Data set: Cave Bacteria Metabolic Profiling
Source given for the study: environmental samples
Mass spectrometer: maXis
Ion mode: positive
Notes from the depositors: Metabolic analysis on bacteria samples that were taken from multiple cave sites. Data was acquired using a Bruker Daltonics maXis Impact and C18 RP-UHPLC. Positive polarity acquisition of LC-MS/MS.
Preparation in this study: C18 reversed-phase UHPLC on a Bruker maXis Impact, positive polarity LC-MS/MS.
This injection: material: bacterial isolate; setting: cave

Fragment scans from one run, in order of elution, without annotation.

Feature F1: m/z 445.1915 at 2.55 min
mz	84.045	101.068	102.052	104.052	110.072	116.070	129.102	130.049	136.076	142.083	147.076	157.094	170.081	173.128	175.105	185.090	201.120	227.104	229.155	230.114	251.136	263.137
INTENSITY	23.7	22.6	35.2	38.3	27.8	23.1	49.4	100.0	22.6	27.4	56.8	28.9	27.6	34.1	30.4	46.5	33.3	21.3	48.3	22.0	39.3	26.1

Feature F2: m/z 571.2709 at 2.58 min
mz	110.070	120.080	147.077	185.051	187.107	188.111	199.107	201.125	215.140	216.098	217.133	226.120	240.096	244.131	245.126	268.094	286.103	323.171	331.162	360.135	367.162	428.211
INTENSITY	19.4	40.4	28.1	35.6	100.0	36.0	19.8	31.9	30.9	31.2	63.5	35.1	20.6	29.7	22.6	93.9	63.5	18.8	42.4	21.0	18.5	87.3

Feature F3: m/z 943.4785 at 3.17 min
mz	186.124	214.120	261.124	284.125	285.128	369.215	376.188	377.191	397.210	398.213	496.278	497.237	546.295	610.321	625.320	709.391	710.390	730.365	731.367	732.370	838.433	943.477
INTENSITY	7.8	8.6	21.1	50.8	8.8	18.1	33.0	8.5	53.5	11.3	27.4	7.9	15.4	16.3	21.4	16.5	8.3	100.0	32.6	8.1	8.7	50.9

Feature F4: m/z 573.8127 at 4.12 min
mz	98.060	120.080	126.053	167.117	171.149	195.113	199.144	217.134	227.104	229.153	245.127	344.179	366.163	425.208	425.711	426.216	426.716	455.265	474.743	475.245	475.747	508.245
INTENSITY	10.0	13.4	7.6	10.8	79.7	11.5	32.8	27.3	9.3	15.9	18.3	9.9	8.2	16.4	7.6	42.8	18.6	8.4	100.0	44.9	12.6	8.8

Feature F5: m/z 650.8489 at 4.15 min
mz	120.081	133.059	136.075	155.081	173.128	183.149	201.123	202.123	211.143	213.088	217.132	229.153	230.113	231.117	244.128	245.127	252.132	300.191	337.224	365.218	594.322	609.335
INTENSITY	11.9	11.6	27.8	18.3	30.6	26.8	50.9	11.0	14.6	16.4	16.4	36.0	100.0	14.0	18.5	22.2	20.8	15.4	36.4	24.6	10.6	11.2

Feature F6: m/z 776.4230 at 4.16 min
mz	120.079	169.133	197.128	217.131	230.113	245.113	246.116	296.196	298.175	331.160	342.180	355.159	395.265	397.244	427.270	455.265	583.322	584.323	626.347	707.406	725.417	726.421
INTENSITY	6.6	9.2	12.4	5.4	21.8	100.0	9.8	14.7	7.2	13.6	8.1	6.3	8.1	6.2	5.7	10.5	23.5	11.2	8.2	9.0	13.8	7.7

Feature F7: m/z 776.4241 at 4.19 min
mz	120.080	169.133	197.129	217.131	230.114	245.114	246.117	296.196	331.160	342.180	355.161	395.264	397.242	455.266	472.289	486.266	583.323	584.325	626.349	707.406	725.418	726.421
INTENSITY	5.5	9.1	10.2	6.9	19.9	100.0	13.6	15.4	9.1	10.4	6.2	7.1	6.4	10.8	7.4	5.4	23.3	10.4	6.2	9.0	13.0	5.8

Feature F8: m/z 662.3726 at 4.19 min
mz	120.081	148.061	169.134	181.097	195.113	197.128	199.107	209.092	245.114	246.116	296.197	298.176	342.181	369.247	397.244	427.270	455.264	496.313	497.315	583.323	584.326	593.364
INTENSITY	4.9	4.6	4.5	5.9	4.8	8.5	8.2	5.5	100.0	9.7	7.0	17.5	11.2	5.8	18.0	4.9	9.7	17.5	5.0	16.3	6.0	4.9

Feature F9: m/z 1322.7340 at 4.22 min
mz	197.127	230.117	298.173	342.185	383.221	395.265	397.241	398.249	455.267	478.305	496.312	497.320	583.323	584.326	827.430	828.430	829.429	855.490	926.499	1078.621	1079.620	1322.734
INTENSITY	10.2	15.0	15.0	10.2	11.2	12.8	31.7	12.4	14.0	10.5	33.6	17.2	53.7	20.7	80.4	50.1	18.2	10.7	13.7	11.6	16.9	100.0

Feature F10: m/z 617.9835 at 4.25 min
mz	110.070	120.081	155.089	183.148	211.139	215.099	217.133	227.102	229.156	235.120	244.128	245.124	266.126	341.181	363.178	413.974	415.969	468.241	475.996	477.991	540.005	558.013
INTENSITY	25.8	48.9	17.7	39.8	17.6	17.6	37.1	31.1	17.9	20.5	100.0	26.3	35.3	71.0	25.1	27.2	18.9	17.7	19.5	45.7	70.5	21.2

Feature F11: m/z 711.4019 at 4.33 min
mz	171.112	195.113	197.127	199.108	227.102	228.109	229.118	229.155	230.113	296.196	298.175	326.167	342.182	344.181	345.182	397.244	427.271	428.214	455.261	496.312	583.322	584.325
INTENSITY	10.2	10.5	12.0	49.7	57.8	10.6	30.8	15.0	12.7	12.6	26.2	12.4	22.6	100.0	26.1	36.1	11.8	14.3	22.9	29.8	29.6	18.8

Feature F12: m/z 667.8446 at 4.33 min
mz	120.079	147.076	217.133	227.105	229.155	230.114	244.128	245.129	278.149	298.175	326.170	326.206	341.182	342.181	376.221	395.228	455.209	473.275	526.267	540.295	568.295	599.316
INTENSITY	18.3	27.8	17.9	12.4	26.4	20.7	100.0	18.3	24.9	12.6	13.7	14.1	72.1	25.1	13.5	17.8	30.1	54.3	12.6	13.9	19.2	14.7

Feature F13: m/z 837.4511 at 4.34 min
mz	119.081	155.080	169.132	195.075	197.128	199.108	202.118	213.086	217.133	227.102	229.154	230.113	244.127	245.111	245.131	296.196	331.160	337.225	344.181	583.317	671.870	725.424
INTENSITY	20.7	11.9	21.6	12.9	29.2	18.4	19.0	12.7	12.9	19.8	28.9	100.0	22.6	15.0	13.0	20.9	28.4	13.5	51.9	18.4	13.4	14.4

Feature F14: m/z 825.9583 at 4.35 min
mz	197.128	199.107	227.102	229.119	230.113	247.128	296.196	331.161	342.181	344.181	345.184	395.263	397.244	455.266	527.279	583.324	584.328	626.349	707.406	708.405	725.419	726.420
INTENSITY	25.1	22.6	38.4	24.6	36.5	11.5	35.6	20.2	18.6	100.0	22.6	13.8	10.9	17.8	12.0	43.4	21.1	14.7	21.4	16.3	38.4	14.8

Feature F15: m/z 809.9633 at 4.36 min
mz	167.117	183.150	195.113	197.128	200.139	228.135	229.152	263.139	264.143	296.197	308.196	326.207	344.179	360.191	361.193	362.198	409.245	459.260	519.287	620.338	638.353	639.354
INTENSITY	2.5	2.9	6.5	5.1	9.9	6.1	4.0	46.9	7.5	3.0	4.4	2.7	2.8	100.0	27.9	3.8	3.8	3.9	3.0	4.7	8.6	5.5

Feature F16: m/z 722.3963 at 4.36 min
mz	169.132	171.113	197.128	199.107	199.144	200.111	227.103	229.118	229.155	280.164	296.196	298.176	299.180	337.222	344.181	369.248	397.244	398.247	468.311	478.304	496.311	722.390
INTENSITY	35.4	47.8	49.9	66.9	15.9	11.7	24.5	12.6	14.1	14.3	28.6	100.0	17.5	10.5	30.8	17.9	68.8	18.3	10.9	12.4	30.8	20.5

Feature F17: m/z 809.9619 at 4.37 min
mz	126.055	166.085	195.113	197.127	200.139	211.145	217.135	228.134	229.154	230.114	263.139	264.143	308.196	360.192	360.240	361.193	362.196	409.244	537.300	620.337	638.351	639.354
INTENSITY	2.7	2.3	2.6	5.0	9.6	2.3	2.3	5.1	3.3	3.5	46.1	5.6	5.6	100.0	2.2	22.7	2.9	3.3	4.1	2.4	8.6	4.7

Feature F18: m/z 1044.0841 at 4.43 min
mz	148.061	245.113	246.116	308.196	342.180	355.160	356.148	373.171	455.265	472.292	486.267	555.326	583.322	584.324	638.347	827.427	828.432	829.434	865.478	926.497	1032.606	1033.610
INTENSITY	2.8	100.0	9.7	3.4	4.6	6.1	2.6	5.0	8.4	3.5	3.6	2.7	23.1	6.6	3.9	27.7	11.7	3.4	4.1	4.0	4.7	3.1

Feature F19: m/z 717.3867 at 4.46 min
mz	120.079	169.133	197.127	200.138	217.134	229.154	230.112	244.127	245.113	246.115	292.129	310.139	342.183	358.206	381.211	409.206	410.209	455.262	472.286	480.276	508.275	583.324
INTENSITY	17.1	35.5	25.9	29.6	23.3	36.8	14.6	16.3	100.0	15.4	15.8	32.7	26.0	14.4	30.9	56.1	25.5	22.5	16.1	16.4	27.1	49.0

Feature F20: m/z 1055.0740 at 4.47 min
mz	200.140	228.135	245.112	308.197	314.183	344.181	355.164	455.259	537.305	583.327	584.326	818.962	819.458	819.962	827.428	828.433	849.407	941.009	941.508	942.010	942.505	1055.068
INTENSITY	34.1	22.9	100.0	18.4	12.9	16.8	24.1	14.5	13.7	48.3	25.7	20.9	21.2	12.7	40.8	17.9	15.1	58.0	79.9	48.4	18.1	20.9

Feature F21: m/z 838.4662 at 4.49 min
mz	120.079	148.059	195.112	197.128	226.119	229.153	245.113	246.116	340.158	342.181	355.159	453.243	455.265	456.270	472.285	583.323	584.324	636.341	638.350	653.358	827.425	828.429
INTENSITY	8.0	7.0	7.5	9.9	14.1	7.8	100.0	16.6	13.1	12.7	10.8	13.1	17.2	7.2	8.2	28.3	9.1	7.8	6.3	14.2	11.2	7.4

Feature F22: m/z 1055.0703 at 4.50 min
mz	183.112	200.140	201.139	228.131	244.126	245.112	246.117	283.111	308.193	342.182	583.322	584.319	818.958	819.455	827.422	828.426	849.407	941.007	941.512	942.009	942.518	1055.071
INTENSITY	11.2	32.9	10.0	14.1	11.3	100.0	14.3	11.7	19.5	9.9	14.3	11.4	14.1	15.9	22.2	12.4	18.9	52.2	71.7	32.1	12.7	23.4

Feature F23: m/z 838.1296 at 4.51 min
mz	120.078	173.128	197.128	213.086	226.118	227.103	229.156	245.113	246.115	326.204	340.159	342.178	453.245	455.262	583.318	584.321	620.333	638.350	653.356	821.414	827.425	828.429
INTENSITY	9.5	11.0	10.0	8.7	9.3	11.0	8.7	100.0	17.8	8.8	11.9	12.3	15.6	15.8	26.5	12.8	8.3	8.5	12.9	18.0	14.9	11.0

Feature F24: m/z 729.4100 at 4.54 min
mz	120.079	126.054	169.131	183.112	199.106	200.138	201.140	227.102	228.133	229.116	245.125	326.171	342.180	344.179	368.203	427.263	455.262	467.267	472.287	583.321	584.322	638.346
INTENSITY	23.2	15.6	16.0	25.8	31.7	91.4	15.8	37.8	18.4	14.1	34.4	16.5	37.5	100.0	15.9	13.0	25.0	12.4	18.8	56.5	35.6	22.5

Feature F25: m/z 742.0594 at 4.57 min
mz	126.052	147.074	155.119	183.112	183.149	195.111	200.139	201.140	211.143	228.132	229.154	244.128	245.110	263.140	308.194	326.211	474.742	633.993	666.020	666.351	666.681	738.340
INTENSITY	15.9	10.0	19.7	10.9	15.5	8.6	100.0	12.7	10.7	24.4	13.0	9.7	9.6	7.3	7.9	7.2	7.2	9.4	17.2	21.8	18.4	12.6

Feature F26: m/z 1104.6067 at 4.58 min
mz	199.106	200.138	227.101	228.131	247.126	308.196	344.177	345.182	409.242	583.322	818.948	819.456	865.463	926.499	927.487	948.470	949.479	990.542	991.045	991.542	992.036	1104.604
INTENSITY	11.4	35.3	43.6	21.9	13.1	23.1	100.0	12.1	13.3	34.4	11.0	16.6	14.2	25.5	24.2	19.5	13.3	61.7	59.0	51.6	19.9	24.9

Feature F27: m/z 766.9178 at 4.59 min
mz	169.133	197.128	199.107	227.102	229.117	245.126	296.197	310.138	342.179	344.180	345.182	381.212	409.206	410.212	455.264	480.278	508.274	509.279	555.329	583.319	584.327	607.344
INTENSITY	65.6	27.2	20.7	48.0	22.9	18.2	20.1	39.4	24.4	85.1	17.2	52.3	100.0	19.0	31.9	20.5	59.5	26.3	17.1	86.2	25.1	25.5

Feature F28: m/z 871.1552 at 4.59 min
mz	199.106	226.118	227.102	228.107	229.117	245.124	247.129	296.194	340.162	342.180	344.180	345.184	425.251	427.270	453.245	454.236	455.263	472.288	583.322	584.324	638.350	653.359
INTENSITY	18.2	16.9	35.4	12.8	15.4	10.7	10.8	8.5	15.8	17.1	100.0	26.1	8.6	8.7	19.6	8.0	18.0	8.6	39.4	12.1	14.5	18.5

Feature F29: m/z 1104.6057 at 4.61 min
mz	183.148	200.139	227.101	228.133	247.124	308.202	325.183	344.180	345.184	455.261	620.333	818.952	819.462	819.965	926.494	927.499	948.476	990.539	991.038	991.548	992.048	1104.605
INTENSITY	18.2	38.0	42.6	25.3	30.9	23.4	19.0	100.0	22.5	18.5	18.5	37.3	38.6	19.1	29.5	20.8	25.4	70.9	61.9	46.6	20.0	39.3

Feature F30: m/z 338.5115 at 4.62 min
mz	92.989	94.063	96.084	102.053	110.071	111.075	129.102	130.064	130.084	158.098	176.117	181.077	186.128	195.081	199.084	212.075	213.066	231.122	244.163	266.161	294.159	319.052
INTENSITY	13.6	14.8	15.1	14.8	100.0	33.9	42.4	16.1	23.1	17.3	15.4	30.0	17.0	17.3	32.6	16.2	16.1	14.1	38.2	16.5	24.2	14.0

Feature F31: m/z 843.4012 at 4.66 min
mz	169.131	183.110	185.165	219.135	227.105	229.154	230.110	244.130	245.109	286.157	302.156	308.197	325.184	326.210	344.187	383.193	409.202	464.217	633.780	647.505	710.340	843.399
INTENSITY	10.1	12.6	11.5	10.3	10.6	11.3	13.2	11.6	19.3	14.2	11.4	10.1	11.4	26.0	14.2	11.0	12.1	10.1	10.5	11.4	11.9	100.0

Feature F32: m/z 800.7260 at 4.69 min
mz	102.053	116.067	120.080	186.124	199.104	211.142	215.135	229.152	230.114	244.132	245.113	247.145	262.120	267.149	268.151	295.140	296.148	326.204	344.178	409.182	480.218	508.248
INTENSITY	23.6	30.5	100.0	23.6	24.3	29.5	19.7	24.5	22.8	33.7	31.0	28.7	33.3	56.7	25.3	38.9	29.1	41.6	41.2	19.9	19.9	19.7

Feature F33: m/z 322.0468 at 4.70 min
mz	84.073	102.975	110.073	120.080	144.042	153.979	186.006	213.086	215.986	221.145	227.984	229.999	233.044	245.994	248.011	260.010	261.016	278.020	290.020	304.139	308.030	322.046
INTENSITY	9.4	8.5	14.9	10.3	13.4	12.3	15.1	10.6	12.0	12.2	26.2	23.5	12.3	44.7	18.8	61.5	9.4	69.3	54.7	9.3	100.0	24.9

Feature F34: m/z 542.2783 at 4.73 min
mz	93.069	115.086	120.055	120.080	136.075	155.083	183.148	213.085	217.130	227.119	233.129	245.128	255.112	261.126	262.161	284.161	285.198	310.137	312.150	337.222	434.688	539.263
INTENSITY	29.1	47.0	29.8	57.4	100.0	63.7	69.7	83.5	33.4	37.3	42.8	50.1	64.2	27.9	29.8	54.5	35.1	27.6	36.1	47.0	32.4	47.7

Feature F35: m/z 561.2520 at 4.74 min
mz	120.081	136.075	174.126	205.093	227.118	229.157	255.111	263.133	283.103	301.152	394.193	394.702	398.180	408.207	430.191	430.735	441.216	441.718	475.725	525.258	525.759	561.251
INTENSITY	25.8	35.3	22.4	23.0	25.8	22.6	88.5	30.3	31.9	22.6	35.5	30.3	27.4	24.2	26.8	22.6	48.4	44.4	29.8	75.8	55.6	100.0

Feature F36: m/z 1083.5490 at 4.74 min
mz	200.133	214.089	245.124	312.154	337.220	344.173	365.215	408.191	577.287	609.338	610.345	676.382	719.342	720.344	744.429	827.438	839.420	840.427	984.476	986.497	1055.546	1083.548
INTENSITY	6.7	6.6	12.3	8.7	15.4	8.3	9.2	10.4	11.1	16.4	7.7	9.9	13.5	8.7	7.0	7.4	11.0	6.6	10.0	6.7	13.5	100.0

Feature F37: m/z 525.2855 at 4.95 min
mz	102.056	110.072	116.067	119.046	129.107	152.051	173.095	210.134	221.117	229.173	230.128	231.045	236.171	262.142	268.924	271.110	313.210	366.198	415.173	460.268	484.225	525.285
INTENSITY	8.5	12.1	8.5	7.9	9.6	8.1	8.7	7.9	8.5	7.9	9.9	9.8	8.6	7.9	9.2	10.3	10.2	8.6	7.9	8.4	8.1	100.0

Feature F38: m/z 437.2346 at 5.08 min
mz	129.102	130.112	153.070	155.096	171.063	177.140	183.147	185.069	194.080	203.857	226.081	247.084	253.116	254.104	263.095	266.127	273.141	305.192	314.160	383.866	402.715	437.235
INTENSITY	18.8	10.8	11.2	10.2	15.6	11.2	12.8	12.5	10.7	10.4	9.9	13.7	12.1	12.6	10.7	12.5	11.9	9.9	10.4	11.0	9.9	100.0

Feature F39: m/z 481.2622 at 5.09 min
mz	86.097	88.081	106.038	110.074	116.071	129.104	145.062	172.096	180.965	181.047	184.153	186.115	188.073	191.079	209.081	215.020	221.152	322.027	324.133	329.079	479.563	481.259
INTENSITY	9.1	9.4	10.0	8.5	8.2	11.5	8.4	12.3	10.4	9.2	8.6	12.1	11.6	8.5	8.8	8.9	8.3	8.4	9.8	8.8	9.1	100.0

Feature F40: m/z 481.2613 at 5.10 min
mz	118.065	129.100	156.102	159.032	168.168	172.095	201.071	211.144	216.088	217.131	230.113	233.189	259.058	278.136	282.148	309.702	333.162	351.185	370.138	412.745	431.061	481.263
INTENSITY	9.1	9.9	10.8	8.2	9.0	24.5	10.1	8.2	9.0	11.7	9.4	18.2	8.5	8.8	10.8	8.3	10.0	8.8	9.1	8.6	8.3	100.0

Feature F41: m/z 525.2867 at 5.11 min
mz	122.062	129.102	167.093	173.129	184.113	188.071	197.130	217.117	233.129	240.232	246.078	291.116	294.058	296.175	331.137	342.066	360.129	362.077	397.132	409.296	491.925	525.286
INTENSITY	8.1	21.2	8.5	11.6	10.0	12.1	8.1	10.9	8.4	8.3	8.1	9.2	8.6	8.1	11.5	8.4	9.3	8.6	9.4	9.0	8.4	100.0

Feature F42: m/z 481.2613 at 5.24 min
mz	87.049	102.054	119.969	129.101	130.064	144.068	157.125	172.093	188.068	207.071	220.152	250.937	259.196	315.123	335.162	335.404	395.030	395.370	426.016	427.111	457.224	481.261
INTENSITY	8.4	7.2	6.9	8.8	7.3	6.8	7.1	11.1	8.0	6.9	7.4	7.2	7.4	9.5	7.2	7.1	7.5	7.8	7.3	8.3	6.9	100.0

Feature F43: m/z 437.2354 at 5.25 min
mz	84.043	84.962	110.074	113.069	120.079	137.092	162.959	173.141	211.146	213.119	226.112	229.156	236.113	243.134	251.158	278.331	299.196	326.109	331.184	383.177	402.233	437.237
INTENSITY	11.5	8.7	10.6	9.5	11.3	8.4	9.2	8.4	11.5	8.4	8.8	10.7	8.4	8.6	9.6	9.6	9.5	9.7	9.6	11.0	9.1	100.0

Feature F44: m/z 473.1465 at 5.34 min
mz	84.079	95.047	102.054	114.093	129.100	133.063	135.986	153.053	166.087	172.099	185.109	224.035	236.110	243.072	263.137	275.025	320.122	378.209	384.684	409.174	410.179	473.145
INTENSITY	8.9	6.5	7.4	8.3	10.3	6.9	6.8	6.7	10.5	12.0	7.0	7.0	6.8	6.9	10.1	6.9	7.5	6.9	6.6	87.4	16.0	100.0

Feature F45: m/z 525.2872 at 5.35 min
mz	97.078	110.075	111.045	116.075	120.056	159.092	183.067	185.163	186.121	211.155	212.083	231.160	250.177	263.076	280.072	301.084	305.081	333.133	360.163	437.120	453.004	525.286
INTENSITY	5.7	9.6	6.7	7.1	6.9	6.8	6.4	8.2	10.2	7.0	6.2	6.2	6.0	5.7	5.9	6.6	6.5	5.8	6.0	5.7	5.9	100.0

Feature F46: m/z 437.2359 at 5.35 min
mz	101.070	107.086	110.075	116.067	130.841	136.046	144.101	164.918	172.100	173.097	174.045	184.069	188.105	195.104	196.988	197.129	213.147	227.122	235.188	435.194	435.314	437.236
INTENSITY	10.2	7.6	8.3	7.8	8.2	7.5	7.7	7.7	11.6	8.0	7.5	7.7	7.9	13.0	9.0	11.0	14.7	12.1	7.9	11.0	9.3	100.0

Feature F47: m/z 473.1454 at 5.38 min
mz	83.049	84.047	107.045	117.072	129.099	141.063	169.175	186.113	188.072	239.097	279.098	289.099	292.142	304.078	310.153	329.212	330.139	339.692	348.215	409.174	410.180	473.144
INTENSITY	22.0	20.0	16.5	16.5	28.3	16.5	17.9	18.6	23.0	19.3	21.1	18.1	21.6	17.2	19.5	17.9	18.3	17.6	16.5	100.0	23.0	93.5

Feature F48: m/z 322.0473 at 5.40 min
mz	91.065	93.010	110.073	141.032	159.004	185.055	197.840	200.984	215.038	215.989	216.021	231.034	245.994	248.013	260.012	261.005	278.023	279.028	280.019	290.020	308.032	322.047
INTENSITY	11.3	15.5	10.3	11.4	13.8	10.1	10.9	23.7	17.2	12.1	10.0	16.0	19.5	9.8	40.6	18.2	69.8	13.7	12.4	50.0	100.0	26.9

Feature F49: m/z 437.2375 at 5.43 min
mz	84.083	89.063	129.103	135.086	140.089	160.021	172.103	186.130	229.155	240.088	245.082	268.152	270.014	280.039	300.126	315.755	318.176	358.344	362.975	383.072	384.821	437.234
INTENSITY	10.3	10.2	11.1	8.4	8.6	8.4	8.9	8.5	8.9	9.3	9.5	10.0	8.5	9.9	8.7	9.5	8.5	8.5	8.5	8.7	10.0	100.0

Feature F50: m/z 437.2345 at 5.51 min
mz	55.050	84.045	97.992	116.001	132.101	140.070	157.100	175.022	213.085	226.115	234.950	242.979	246.987	247.099	249.094	267.934	304.151	308.950	333.068	352.087	388.068	437.236
INTENSITY	8.8	8.1	10.3	7.7	7.8	7.8	7.8	8.3	8.1	10.7	8.6	7.8	8.6	7.8	11.8	8.2	11.4	10.0	9.4	8.1	9.3	100.0

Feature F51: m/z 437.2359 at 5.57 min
mz	46.038	110.073	111.091	154.095	157.101	179.026	180.025	181.077	186.084	188.068	190.969	199.091	204.033	204.104	259.093	259.980	266.151	295.197	313.178	351.964	364.190	437.237
INTENSITY	9.7	18.4	9.8	8.9	9.8	10.8	9.1	10.0	9.0	10.4	9.4	11.2	11.6	9.1	10.1	9.7	9.8	12.3	10.2	10.0	12.7	100.0

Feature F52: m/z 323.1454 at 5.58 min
mz	87.043	114.067	133.072	167.022	186.007	200.976	201.018	215.034	218.006	219.085	227.985	230.000	230.988	235.071	245.995	248.010	260.010	260.992	278.022	290.022	308.033	323.147
INTENSITY	13.6	11.4	11.2	10.7	12.0	13.6	18.6	25.1	10.2	9.6	10.2	31.6	14.9	11.8	21.4	18.0	46.8	12.0	71.9	54.5	100.0	36.9

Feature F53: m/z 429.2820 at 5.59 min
mz	105.070	133.066	137.024	158.101	159.086	171.076	172.097	182.057	207.102	214.913	241.135	248.188	283.157	315.215	321.218	347.681	359.164	387.235	388.240	405.221	419.054	429.282
INTENSITY	6.7	23.8	6.8	11.5	6.8	8.1	13.0	7.7	6.8	10.4	8.5	6.8	7.4	7.4	10.4	7.3	7.0	13.4	8.0	7.5	8.4	100.0

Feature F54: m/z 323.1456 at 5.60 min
mz	84.961	133.111	171.117	186.005	200.972	215.034	227.985	230.005	233.108	245.996	246.998	248.011	251.132	260.010	261.006	278.022	290.022	291.025	307.045	308.032	308.077	323.145
INTENSITY	13.0	15.9	13.9	14.1	13.3	24.1	23.8	22.8	15.6	33.6	17.4	21.3	25.3	95.9	15.4	60.5	100.0	16.3	14.4	90.3	21.3	76.6

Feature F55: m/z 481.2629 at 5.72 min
mz	79.051	84.085	93.089	149.070	158.103	162.067	171.982	172.096	186.111	193.049	226.123	234.883	249.006	252.077	262.155	263.156	278.998	287.034	322.859	358.713	401.221	481.263
INTENSITY	7.3	8.2	9.5	7.5	7.7	7.0	8.6	14.4	7.6	8.2	7.5	7.0	7.5	10.7	7.6	7.1	8.5	7.1	7.1	7.4	7.1	100.0

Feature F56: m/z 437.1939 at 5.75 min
mz	80.959	84.081	87.040	139.004	147.116	186.111	200.052	237.189	248.814	255.068	255.106	257.148	263.128	265.076	271.008	292.132	302.133	312.960	313.164	313.194	344.055	437.193
INTENSITY	11.9	12.8	13.3	11.6	21.1	16.5	11.4	11.2	11.6	16.5	12.8	13.5	11.4	11.8	11.4	11.8	12.6	13.3	12.5	11.9	11.8	100.0

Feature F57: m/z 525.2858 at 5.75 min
mz	88.902	101.060	119.083	141.060	218.086	245.082	245.110	266.956	289.099	295.235	316.094	325.023	331.209	362.071	405.065	429.132	436.896	439.188	459.820	478.901	523.257	525.288
INTENSITY	9.2	8.9	7.6	7.5	7.6	7.5	12.5	7.7	7.7	7.7	7.7	7.7	8.7	11.2	7.6	7.5	8.2	7.5	7.5	7.5	8.8	100.0

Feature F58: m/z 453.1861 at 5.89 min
mz	81.068	128.070	129.100	156.888	193.064	197.099	210.218	211.074	213.069	226.070	249.111	250.116	262.844	271.149	278.703	281.094	358.227	375.241	398.692	431.123	451.221	453.189
INTENSITY	11.4	9.3	9.4	9.4	10.1	10.4	9.7	10.1	10.8	15.2	15.7	12.5	10.5	11.7	9.3	11.7	9.6	11.7	11.7	10.4	15.9	100.0

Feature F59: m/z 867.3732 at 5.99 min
mz	70.958	158.085	199.111	223.108	230.123	249.116	314.171	414.945	428.090	437.190	440.105	453.168	453.228	454.169	455.169	508.149	549.683	559.278	578.340	609.314	622.030	674.611
INTENSITY	5.9	6.5	5.7	5.9	5.9	8.1	7.0	5.8	6.2	6.1	5.9	100.0	7.9	26.6	14.4	5.6	5.9	6.2	5.8	5.7	8.3	5.7

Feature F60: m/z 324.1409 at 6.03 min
mz	79.055	87.047	95.085	96.083	115.039	123.116	167.061	185.071	215.036	215.096	216.969	227.982	230.002	245.998	248.008	260.009	277.138	278.022	290.024	308.030	309.034	322.047
INTENSITY	18.2	19.1	30.2	23.4	27.9	84.6	34.1	29.0	33.7	26.0	18.7	73.8	33.5	30.1	28.1	72.5	24.5	94.9	79.6	100.0	20.2	59.7

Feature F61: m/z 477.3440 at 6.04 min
mz	83.058	110.071	111.074	120.008	169.085	211.022	233.159	235.118	235.148	249.109	263.164	276.087	313.273	315.200	334.285	335.110	335.282	346.189	362.282	427.749	459.368	477.340
INTENSITY	12.2	100.0	23.7	11.0	12.6	12.3	11.0	13.1	11.0	36.5	15.2	10.8	11.1	11.0	27.6	11.1	10.8	12.6	17.9	11.7	11.4	16.2

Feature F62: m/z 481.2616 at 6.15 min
mz	86.102	133.085	134.060	138.993	155.113	156.078	172.096	227.014	228.124	245.072	254.104	264.167	269.110	282.900	285.171	285.232	299.258	311.092	323.177	419.236	419.994	481.261
INTENSITY	10.9	7.5	7.6	8.4	7.6	8.0	14.2	7.1	7.6	7.1	12.1	8.7	8.3	7.1	7.3	8.3	11.5	8.8	8.8	7.8	7.3	100.0

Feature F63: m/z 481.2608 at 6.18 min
mz	104.106	125.002	130.089	156.077	167.080	172.098	184.074	192.127	222.135	236.929	255.001	276.163	277.178	303.150	303.188	319.048	337.030	344.161	392.143	397.126	434.149	481.261
INTENSITY	12.9	9.4	8.5	16.9	7.3	22.9	20.9	7.4	7.3	8.0	7.1	7.2	7.8	7.8	7.6	10.2	7.3	7.6	7.8	7.7	9.6	100.0
